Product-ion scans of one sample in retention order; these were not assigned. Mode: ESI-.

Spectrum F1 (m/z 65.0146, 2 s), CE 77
INTENSE (>50%): m/z 65.0147
FAINT (<15%): m/z 64.0069

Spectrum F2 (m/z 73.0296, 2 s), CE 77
INTENSE (>50%): m/z 73.0296
FAINT (<15%): m/z 73.0717

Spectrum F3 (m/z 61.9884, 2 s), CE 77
INTENSE (>50%): m/z 61.9885
FAINT (<15%): m/z 45.9935

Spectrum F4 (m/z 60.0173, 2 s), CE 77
INTENSE (>50%): m/z 60.0173
FAINT (<15%): m/z 59.9854

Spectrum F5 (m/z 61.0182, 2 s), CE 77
INTENSE (>50%): m/z 61.0182

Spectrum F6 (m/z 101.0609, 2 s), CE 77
INTENSE (>50%): m/z 101.0609

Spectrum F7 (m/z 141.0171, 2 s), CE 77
INTENSE (>50%): m/z 59.0139

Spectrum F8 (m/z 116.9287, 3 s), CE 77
INTENSE (>50%): m/z 116.9285
MODERATE (15-50%): m/z 99.9261; 90.0100
FAINT (<15%): m/z 90.0167; 47.9153

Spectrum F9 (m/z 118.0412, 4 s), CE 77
INTENSE (>50%): m/z 118.0410; 64.0196; 91.0306; 100.9265
MODERATE (15-50%): m/z 65.0147; 77.0143; 52.0192; 50.0038; 95.9332

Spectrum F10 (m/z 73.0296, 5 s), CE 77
INTENSE (>50%): m/z 73.0296

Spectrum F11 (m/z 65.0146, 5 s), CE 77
INTENSE (>50%): m/z 65.0146
FAINT (<15%): m/z 64.0068

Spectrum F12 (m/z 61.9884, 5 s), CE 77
INTENSE (>50%): m/z 61.9885
FAINT (<15%): m/z 45.9935

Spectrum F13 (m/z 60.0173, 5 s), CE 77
INTENSE (>50%): m/z 60.0173
FAINT (<15%): m/z 59.9855

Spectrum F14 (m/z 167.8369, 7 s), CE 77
INTENSE (>50%): m/z 132.8681
FAINT (<15%): m/z 167.8372; 78.4025; 49.6487; 47.6336; 48.0902; 49.0099; 41.7341

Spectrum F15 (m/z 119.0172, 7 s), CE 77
INTENSE (>50%): m/z 119.0171; 76.9702
FAINT (<15%): m/z 60.9752; 59.9674; 101.0064; 94.9810; 78.0726; 50.9659

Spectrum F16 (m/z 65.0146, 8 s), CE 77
INTENSE (>50%): m/z 65.0146
FAINT (<15%): m/z 64.0068

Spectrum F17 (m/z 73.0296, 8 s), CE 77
INTENSE (>50%): m/z 73.0296
FAINT (<15%): m/z 43.0328

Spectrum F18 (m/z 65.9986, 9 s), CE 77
INTENSE (>50%): m/z 65.9987
FAINT (<15%): m/z 44.2601; 44.0305; 62.2941

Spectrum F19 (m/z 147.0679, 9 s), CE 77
INTENSE (>50%): m/z 61.9885
FAINT (<15%): m/z 147.0682; 57.9760; 105.0465; 59.0867

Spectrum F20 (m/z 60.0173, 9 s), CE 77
INTENSE (>50%): m/z 60.0173
FAINT (<15%): m/z 59.9854

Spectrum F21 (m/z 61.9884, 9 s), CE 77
INTENSE (>50%): m/z 61.9885
FAINT (<15%): m/z 45.9935

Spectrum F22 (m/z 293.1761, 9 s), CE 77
INTENSE (>50%): m/z 221.1549; 236.1056; 220.1471
FAINT (<15%): m/z 192.1154; 274.8822; 71.0142

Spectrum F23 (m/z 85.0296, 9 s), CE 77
INTENSE (>50%): m/z 85.0299
MODERATE (15-50%): m/z 63.8610

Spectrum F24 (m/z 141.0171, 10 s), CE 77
INTENSE (>50%): m/z 59.0139

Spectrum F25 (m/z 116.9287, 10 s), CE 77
INTENSE (>50%): m/z 116.9287
MODERATE (15-50%): m/z 99.9259
FAINT (<15%): m/z 90.0102; 41.0337

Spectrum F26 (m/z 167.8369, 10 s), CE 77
INTENSE (>50%): m/z 132.8680
FAINT (<15%): m/z 167.8380; 50.3910; 115.4097; 108.5769; 41.4408; 61.7547

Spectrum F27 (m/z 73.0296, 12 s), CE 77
INTENSE (>50%): m/z 73.0296
FAINT (<15%): m/z 46.0479

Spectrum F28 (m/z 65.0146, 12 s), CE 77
INTENSE (>50%): m/z 65.0146
FAINT (<15%): m/z 64.0069

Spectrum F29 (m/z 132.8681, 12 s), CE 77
INTENSE (>50%): m/z 132.8681
FAINT (<15%): m/z 65.0147; 106.0414; 49.9719; 68.9954

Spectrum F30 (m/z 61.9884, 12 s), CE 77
INTENSE (>50%): m/z 61.9885
FAINT (<15%): m/z 45.9935

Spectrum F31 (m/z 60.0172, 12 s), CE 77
INTENSE (>50%): m/z 60.0173
FAINT (<15%): m/z 59.9854; 59.0139

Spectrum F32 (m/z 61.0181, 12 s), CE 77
INTENSE (>50%): m/z 61.0182
FAINT (<15%): m/z 60.9934

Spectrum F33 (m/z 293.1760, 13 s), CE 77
INTENSE (>50%): m/z 221.1548; 236.1056
MODERATE (15-50%): m/z 220.1470
FAINT (<15%): m/z 274.8793; 192.1159; 71.0140; 293.1793

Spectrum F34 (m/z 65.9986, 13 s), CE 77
INTENSE (>50%): m/z 65.9987
FAINT (<15%): m/z 62.0373; 56.4689; 50.3184

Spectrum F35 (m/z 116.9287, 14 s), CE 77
INTENSE (>50%): m/z 116.9286
MODERATE (15-50%): m/z 99.9259
FAINT (<15%): m/z 90.0098; 87.1227

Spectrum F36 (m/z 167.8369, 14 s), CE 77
INTENSE (>50%): m/z 132.8680
FAINT (<15%): m/z 167.8375; 142.2283

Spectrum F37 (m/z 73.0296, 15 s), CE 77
INTENSE (>50%): m/z 73.0296

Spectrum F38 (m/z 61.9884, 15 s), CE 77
INTENSE (>50%): m/z 61.9885
FAINT (<15%): m/z 45.9935

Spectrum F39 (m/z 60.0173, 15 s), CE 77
INTENSE (>50%): m/z 60.0173
FAINT (<15%): m/z 59.9855

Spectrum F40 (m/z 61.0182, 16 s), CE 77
INTENSE (>50%): m/z 61.0182
FAINT (<15%): m/z 60.9933

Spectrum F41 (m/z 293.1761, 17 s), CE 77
INTENSE (>50%): m/z 221.1548; 236.1056
MODERATE (15-50%): m/z 220.1470
FAINT (<15%): m/z 293.1788; 274.8817; 192.1167; 71.0142

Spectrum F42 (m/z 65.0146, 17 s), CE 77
INTENSE (>50%): m/z 65.0146
FAINT (<15%): m/z 64.0068

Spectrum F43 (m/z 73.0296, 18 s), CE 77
INTENSE (>50%): m/z 73.0296
FAINT (<15%): m/z 50.9728

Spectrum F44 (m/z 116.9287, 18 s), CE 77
INTENSE (>50%): m/z 116.9286
MODERATE (15-50%): m/z 99.9259
FAINT (<15%): m/z 90.0099

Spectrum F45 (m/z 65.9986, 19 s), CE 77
INTENSE (>50%): m/z 65.9986
FAINT (<15%): m/z 61.7628; 50.0016; 51.5699

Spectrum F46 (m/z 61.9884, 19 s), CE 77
INTENSE (>50%): m/z 61.9885
FAINT (<15%): m/z 45.9935

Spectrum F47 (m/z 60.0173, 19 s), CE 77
INTENSE (>50%): m/z 60.0173
FAINT (<15%): m/z 59.9855

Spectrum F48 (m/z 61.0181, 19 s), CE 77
INTENSE (>50%): m/z 61.0182
FAINT (<15%): m/z 60.9933

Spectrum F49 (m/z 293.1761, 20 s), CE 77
INTENSE (>50%): m/z 221.1550; 220.1471; 236.1054
FAINT (<15%): m/z 274.8821; 192.1161; 71.0141; 293.1789

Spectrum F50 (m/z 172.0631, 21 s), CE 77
INTENSE (>50%): m/z 136.8630; 134.8656
MODERATE (15-50%): m/z 130.0414; 172.0650; 65.0148

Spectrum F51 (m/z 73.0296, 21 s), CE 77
INTENSE (>50%): m/z 73.0296
FAINT (<15%): m/z 72.9934

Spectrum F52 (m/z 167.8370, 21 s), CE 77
INTENSE (>50%): m/z 132.8680
FAINT (<15%): m/z 167.8377; 52.1577; 163.6798; 49.4231; 73.1338; 71.1766; 70.3853; 154.0571

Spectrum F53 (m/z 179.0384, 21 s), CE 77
INTENSE (>50%): m/z 49.1279; 46.3513; 167.2591; 169.9251; 67.4877; 52.5721

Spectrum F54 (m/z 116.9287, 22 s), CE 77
INTENSE (>50%): m/z 116.9284
MODERATE (15-50%): m/z 99.9260; 90.0099
FAINT (<15%): m/z 90.0168; 47.0762; 63.9652

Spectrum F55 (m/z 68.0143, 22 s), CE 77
INTENSE (>50%): m/z 68.0144; 50.0037

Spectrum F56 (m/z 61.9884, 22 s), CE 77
INTENSE (>50%): m/z 61.9885
FAINT (<15%): m/z 45.9935

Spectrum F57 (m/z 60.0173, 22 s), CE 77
INTENSE (>50%): m/z 60.0173
FAINT (<15%): m/z 59.9854

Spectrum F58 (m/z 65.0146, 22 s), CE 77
INTENSE (>50%): m/z 65.0146
FAINT (<15%): m/z 64.0070

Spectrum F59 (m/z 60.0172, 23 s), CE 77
INTENSE (>50%): m/z 50.3540

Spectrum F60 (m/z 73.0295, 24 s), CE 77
INTENSE (>50%): m/z 73.0296
FAINT (<15%): m/z 50.0410

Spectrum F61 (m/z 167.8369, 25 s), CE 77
INTENSE (>50%): m/z 132.8681
FAINT (<15%): m/z 167.8377; 41.7704; 44.1242; 70.5867; 43.4656; 122.4491; 72.9719; 55.7389; 128.5104; 59.3609

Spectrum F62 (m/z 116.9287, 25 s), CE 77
INTENSE (>50%): m/z 116.9286
MODERATE (15-50%): m/z 99.9260
FAINT (<15%): m/z 90.0098; 58.0404; 70.9085

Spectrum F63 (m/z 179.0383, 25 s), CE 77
INTENSE (>50%): m/z 56.4487; 52.9325; 57.4094; 92.2998

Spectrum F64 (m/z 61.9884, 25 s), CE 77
INTENSE (>50%): m/z 61.9885
FAINT (<15%): m/z 45.9935

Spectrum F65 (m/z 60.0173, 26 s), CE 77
INTENSE (>50%): m/z 60.0173
FAINT (<15%): m/z 59.9855

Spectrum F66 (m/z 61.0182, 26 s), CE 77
INTENSE (>50%): m/z 61.0182
FAINT (<15%): m/z 60.9932

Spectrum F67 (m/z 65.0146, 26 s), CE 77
INTENSE (>50%): m/z 65.0146
FAINT (<15%): m/z 64.0069

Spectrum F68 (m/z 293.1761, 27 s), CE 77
INTENSE (>50%): m/z 221.1548; 236.1056; 220.1471
FAINT (<15%): m/z 192.1162; 274.8813; 71.0141; 293.1792; 96.9598

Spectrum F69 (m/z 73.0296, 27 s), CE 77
INTENSE (>50%): m/z 73.0296

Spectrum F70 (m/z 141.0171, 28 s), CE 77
INTENSE (>50%): m/z 59.0140

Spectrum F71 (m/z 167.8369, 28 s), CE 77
INTENSE (>50%): m/z 132.8679
FAINT (<15%): m/z 50.6424; 53.5339; 56.3102; 114.8172

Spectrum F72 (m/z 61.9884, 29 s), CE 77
INTENSE (>50%): m/z 61.9885
FAINT (<15%): m/z 45.9935

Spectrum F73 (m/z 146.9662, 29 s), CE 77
INTENSE (>50%): m/z 61.9885
MODERATE (15-50%): m/z 41.0147
FAINT (<15%): m/z 105.0459; 120.0577; 65.0145

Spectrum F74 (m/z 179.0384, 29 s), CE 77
INTENSE (>50%): m/z 77.5236; 77.5475; 98.4381; 59.8264; 73.5963; 89.3050; 54.7162; 60.3142; 94.5596; 99.7337

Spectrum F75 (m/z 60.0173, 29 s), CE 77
INTENSE (>50%): m/z 60.0173
FAINT (<15%): m/z 59.9854

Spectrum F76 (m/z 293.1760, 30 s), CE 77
INTENSE (>50%): m/z 221.1550; 236.1054
MODERATE (15-50%): m/z 220.1471
FAINT (<15%): m/z 192.1158; 71.0141; 274.8808

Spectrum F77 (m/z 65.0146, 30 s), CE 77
INTENSE (>50%): m/z 65.0146
FAINT (<15%): m/z 64.0068

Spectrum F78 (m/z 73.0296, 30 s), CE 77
INTENSE (>50%): m/z 73.0296

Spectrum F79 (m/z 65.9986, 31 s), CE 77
INTENSE (>50%): m/z 65.9987; 66.0098
MODERATE (15-50%): m/z 66.0179

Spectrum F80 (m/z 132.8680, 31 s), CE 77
INTENSE (>50%): m/z 132.8681
MODERATE (15-50%): m/z 65.0147; 106.0417
FAINT (<15%): m/z 41.0145; 66.0105

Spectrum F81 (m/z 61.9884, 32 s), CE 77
INTENSE (>50%): m/z 61.9885
FAINT (<15%): m/z 45.9935

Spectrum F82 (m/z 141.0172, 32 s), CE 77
INTENSE (>50%): m/z 59.0139

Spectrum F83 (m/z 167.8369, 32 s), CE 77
INTENSE (>50%): m/z 132.8680
FAINT (<15%): m/z 167.8371; 144.8909; 44.9325

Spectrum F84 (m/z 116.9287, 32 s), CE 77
INTENSE (>50%): m/z 116.9285
MODERATE (15-50%): m/z 99.9259
FAINT (<15%): m/z 90.0096

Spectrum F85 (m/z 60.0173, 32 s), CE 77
INTENSE (>50%): m/z 60.0173
FAINT (<15%): m/z 59.9855

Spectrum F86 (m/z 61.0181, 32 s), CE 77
INTENSE (>50%): m/z 61.0182
FAINT (<15%): m/z 60.9933

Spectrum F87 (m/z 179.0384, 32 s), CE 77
INTENSE (>50%): m/z 50.6671; 94.1407; 71.5568; 75.7769

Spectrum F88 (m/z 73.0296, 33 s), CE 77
INTENSE (>50%): m/z 73.0296
FAINT (<15%): m/z 72.9933

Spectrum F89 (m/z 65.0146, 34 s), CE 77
INTENSE (>50%): m/z 65.0146
FAINT (<15%): m/z 64.0068

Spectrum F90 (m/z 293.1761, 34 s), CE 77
INTENSE (>50%): m/z 221.1549; 236.1055; 220.1471
FAINT (<15%): m/z 274.8809; 71.0141; 192.1160

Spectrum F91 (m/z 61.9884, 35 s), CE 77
INTENSE (>50%): m/z 61.9885
FAINT (<15%): m/z 45.9935

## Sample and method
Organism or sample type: Escherichia coli
Mass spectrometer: Thermo Orbitrap Exploris 240
Dose: 4x MIC
Time: 4 h
Material: bacterial cell pellet
Strain: clinical isolate
Dataset: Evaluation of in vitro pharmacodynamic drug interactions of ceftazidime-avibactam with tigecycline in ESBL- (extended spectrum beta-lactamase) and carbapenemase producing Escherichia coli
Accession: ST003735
